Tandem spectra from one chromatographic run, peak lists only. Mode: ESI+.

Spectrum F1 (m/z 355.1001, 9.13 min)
111.0794, 587 | 135.0442, 10000 | 136.0501, 780
137.0587, 5854 | 149.0234, 868 | 149.0679, 544
151.0386, 1254 | 163.0361, 640 | 165.0550, 1104
175.0775, 631 | 177.0550, 578 | 203.0780, 798
231.1250, 578 | 325.1096, 806 | 326.1042, 570

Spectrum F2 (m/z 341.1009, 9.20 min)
135.0430, 2256 | 137.0577, 1234 | 149.0227, 10000
150.0241, 1061 | 175.0801, 488 | 177.0534, 535
187.0730, 602 | 189.0531, 889 | 217.0878, 593
239.0843, 507 | 247.0707, 631 | 263.1053, 545
271.0942, 545 | 291.1260, 555

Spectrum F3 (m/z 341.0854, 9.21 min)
131.0446, 569 | 135.0447, 1830 | 137.0579, 1034
149.0233, 10000 | 150.0236, 1458 | 151.0320, 507
173.0545, 558 | 173.1322, 600 | 174.0653, 703
177.0591, 631 | 187.0742, 672 | 234.0776, 538
271.1096, 1871 | 272.0969, 910 | 291.1034, 858
311.0757, 641 | 311.1256, 517

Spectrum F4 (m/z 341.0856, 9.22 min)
135.0430, 2932 | 136.0513, 479 | 137.0569, 1077
149.0227, 10000 | 150.0284, 1183 | 255.0979, 346
263.1105, 425 | 271.0985, 359 | 291.1122, 685
311.0857, 419

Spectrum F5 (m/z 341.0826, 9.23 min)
135.0430, 2336 | 137.0562, 353 | 149.0244, 10000
150.0285, 1010 | 177.0522, 815 | 187.0751, 454
189.0515, 512 | 291.0967, 353

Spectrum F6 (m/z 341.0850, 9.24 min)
135.0438, 2742 | 136.0462, 571 | 137.0592, 781
149.0235, 10000 | 150.0266, 1464 | 177.0517, 391
263.1289, 332 | 271.0955, 297 | 320.2004, 332

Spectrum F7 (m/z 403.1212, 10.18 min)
99.0459, 338 | 103.0505, 760 | 117.0753, 357
131.0496, 10000 | 132.0514, 754 | 133.0649, 747
143.0547, 468 | 145.0622, 1046 | 161.0589, 6274
162.0562, 1033 | 165.0530, 1709 | 173.0596, 1020
175.0738, 390 | 185.0608, 318 | 203.0639, 793
219.0607, 435 | 221.0791, 948

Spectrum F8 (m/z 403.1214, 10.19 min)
99.0411, 474 | 103.0565, 1604 | 117.0671, 474
131.0492, 10000 | 132.0518, 1448 | 133.0652, 922
135.1095, 431 | 143.0463, 595 | 145.0683, 784
145.1268, 440 | 161.0605, 7490 | 162.0605, 922
165.0572, 1439 | 173.0622, 1129 | 203.0748, 586
204.0732, 715 | 221.0806, 733

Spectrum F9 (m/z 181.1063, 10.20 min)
67.0535, 948 | 69.0342, 677 | 69.0711, 799
77.0378, 1023 | 79.0542, 3381 | 81.0687, 1934
82.0717, 528 | 83.0468, 579 | 91.0536, 3518
93.0693, 8296 | 94.0733, 565 | 95.0851, 2634
97.0615, 733 | 105.0408, 687 | 105.0687, 2302
107.0463, 719 | 107.0846, 10000 | 111.0470, 761
119.0835, 1780 | 120.0926, 630 | 121.0637, 2102
121.1008, 4292 | 123.0795, 654 | 135.1166, 6211
139.0755, 687 | 145.1031, 1667 | 148.0886, 616
163.1109, 2373

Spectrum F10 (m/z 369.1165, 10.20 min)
135.0435, 10000 | 136.0486, 1449 | 143.0447, 390
151.0752, 1630 | 152.0916, 291 | 165.0524, 1310
189.0892, 739 | 219.0971, 798 | 339.1269, 879

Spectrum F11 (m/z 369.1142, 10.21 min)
135.0442, 10000 | 136.0467, 1245 | 149.0225, 393
151.0760, 1290 | 152.0811, 228 | 165.0539, 2086
189.0897, 410 | 339.1229, 759 | 339.2159, 235
340.1265, 378

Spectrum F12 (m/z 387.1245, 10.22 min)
129.0695, 389 | 135.0444, 2468 | 136.0487, 331
137.0611, 440 | 149.0227, 1449 | 149.0565, 604
151.0752, 1387 | 157.0642, 1039 | 165.0547, 10000
166.0596, 584 | 167.0666, 440 | 173.0629, 432
180.0737, 327 | 187.0729, 709 | 189.0526, 304
189.0900, 397 | 190.0619, 327 | 205.0829, 506
217.0887, 1355 | 293.1145, 312 | 298.0865, 308
320.0880, 354 | 321.1101, 347 | 333.1049, 393
338.1257, 436 | 339.1347, 756 | 351.1216, 409
369.1462, 358

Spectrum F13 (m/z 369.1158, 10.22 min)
135.0438, 10000 | 136.0459, 915 | 149.0243, 269
151.0745, 1082 | 165.0544, 1636 | 189.0892, 406
219.1025, 251 | 339.1230, 984 | 340.1281, 326

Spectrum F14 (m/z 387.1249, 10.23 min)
129.0673, 203 | 135.0432, 2065 | 136.0513, 298
137.0581, 236 | 149.0212, 1151 | 151.0744, 1642
157.0652, 930 | 165.0547, 10000 | 166.0579, 1155
167.0670, 386 | 168.0821, 258 | 179.0694, 390
187.0759, 646 | 189.0542, 220 | 189.0886, 295
201.0540, 983 | 203.0694, 249 | 205.0849, 531
217.0851, 1021 | 235.1040, 265 | 298.0863, 392
308.1069, 311 | 309.1113, 220 | 321.1103, 269
324.1245, 225 | 333.1173, 234 | 339.1244, 677
351.1238, 278

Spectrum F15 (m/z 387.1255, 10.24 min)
81.0322, 207 | 135.0446, 1932 | 136.0517, 227
143.0467, 211 | 149.0219, 1221 | 151.0746, 1615
152.0765, 248 | 157.0649, 942 | 165.0545, 10000
166.0599, 1016 | 167.0730, 288 | 173.0602, 251
187.0749, 554 | 189.0508, 263 | 189.0886, 364
201.0559, 566 | 205.0909, 536 | 217.0866, 739
235.1009, 243 | 293.1158, 280 | 298.0831, 337
309.1154, 246 | 321.1091, 435 | 323.1250, 237
324.1069, 211 | 339.1220, 643 | 351.1294, 433

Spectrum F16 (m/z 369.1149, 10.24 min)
135.0438, 10000 | 136.0481, 750 | 149.0210, 230
151.0751, 1127 | 165.0547, 1578 | 189.0905, 486
219.0985, 312 | 339.1189, 976 | 340.1209, 210

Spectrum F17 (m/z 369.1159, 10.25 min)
135.0438, 10000 | 136.0482, 825 | 151.0756, 1163
165.0539, 1761 | 189.0927, 249 | 219.1047, 332
339.1232, 617 | 340.1250, 230

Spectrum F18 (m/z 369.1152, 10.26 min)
135.0444, 10000 | 136.0470, 710 | 149.0227, 275
151.0751, 1221 | 165.0554, 1523 | 189.0915, 417
219.1034, 243 | 339.1214, 770

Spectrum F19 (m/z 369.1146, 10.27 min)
135.0438, 10000 | 136.0470, 873 | 151.0752, 1088
165.0546, 1461 | 189.0907, 463 | 219.1013, 283
339.1237, 688

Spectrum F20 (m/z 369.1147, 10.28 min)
135.0441, 10000 | 136.0469, 793 | 149.0230, 209
151.0745, 1066 | 165.0555, 1354 | 189.0924, 311
219.1035, 322 | 339.1227, 845

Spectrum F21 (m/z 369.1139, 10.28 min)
135.0439, 10000 | 136.0475, 797 | 149.0236, 207
151.0753, 1152 | 165.0551, 1385 | 189.0927, 405
219.1051, 296 | 339.1232, 767

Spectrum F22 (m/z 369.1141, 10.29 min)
135.0440, 10000 | 136.0474, 803 | 149.0230, 290
151.0756, 1036 | 165.0546, 1748 | 189.0899, 490
219.1001, 415 | 339.1232, 891

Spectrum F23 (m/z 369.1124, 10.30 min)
135.0440, 10000 | 136.0478, 811 | 149.0230, 348
151.0754, 1227 | 165.0554, 1556 | 189.0912, 348
219.1022, 329 | 339.1267, 903

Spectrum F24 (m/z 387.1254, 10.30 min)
81.0333, 414 | 135.0441, 3008 | 136.0480, 353
137.0610, 242 | 149.0242, 776 | 151.0421, 246
151.0752, 1836 | 157.0636, 641 | 165.0551, 10000
166.0579, 1082 | 179.0839, 252 | 187.0766, 474
188.0782, 255 | 201.0546, 746 | 203.0709, 277
205.0865, 711 | 217.0888, 652 | 229.0800, 280
281.1154, 268 | 293.1198, 252 | 298.0869, 513
308.1057, 250 | 309.1101, 403 | 320.1068, 323
321.1144, 618 | 333.1141, 330 | 339.1169, 821
351.1229, 285

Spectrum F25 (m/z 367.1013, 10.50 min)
135.0435, 10000 | 136.0496, 541 | 149.0242, 1874
151.0748, 2039 | 165.0549, 1591 | 189.0906, 400
191.1103, 264 | 217.0826, 295 | 219.1004, 295
339.1232, 1165 | 340.1277, 240

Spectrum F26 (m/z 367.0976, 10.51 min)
135.0439, 10000 | 136.0482, 455 | 149.0235, 1606
151.0762, 1896 | 165.0528, 1719 | 189.0874, 488
203.0701, 281 | 219.0970, 429 | 339.1268, 880

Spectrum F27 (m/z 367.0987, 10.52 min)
135.0436, 10000 | 136.0483, 354 | 149.0241, 1816
151.0762, 1660 | 165.0556, 1897 | 173.0547, 236
189.0892, 444 | 217.1011, 212 | 219.1026, 509
339.1213, 931

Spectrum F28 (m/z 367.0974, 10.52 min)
135.0432, 10000 | 136.0474, 538 | 149.0234, 2280
151.0750, 1986 | 165.0535, 1848 | 179.0685, 327
189.0889, 583 | 201.0473, 336 | 219.1008, 355
339.1228, 1218

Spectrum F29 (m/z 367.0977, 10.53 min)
65.0378, 228 | 135.0439, 10000 | 136.0521, 335
149.0222, 2166 | 151.0746, 2445 | 152.0805, 220
165.0546, 1517 | 179.0703, 228 | 189.0947, 443
201.0891, 240 | 219.0993, 338 | 333.1250, 203
339.1187, 1069

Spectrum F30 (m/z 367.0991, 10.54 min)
135.0440, 10000 | 136.0475, 352 | 149.0227, 2147
150.0219, 202 | 151.0741, 2196 | 165.0556, 1813
179.0682, 253 | 189.0882, 537 | 201.0546, 244
219.0994, 424 | 333.1087, 414 | 339.1270, 1021

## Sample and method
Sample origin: Eremophila goodwinii
MS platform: micrOTOF-Q II
Run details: material: leaf extract; phylogenetic clade: h12; setting: eremean
Dataset: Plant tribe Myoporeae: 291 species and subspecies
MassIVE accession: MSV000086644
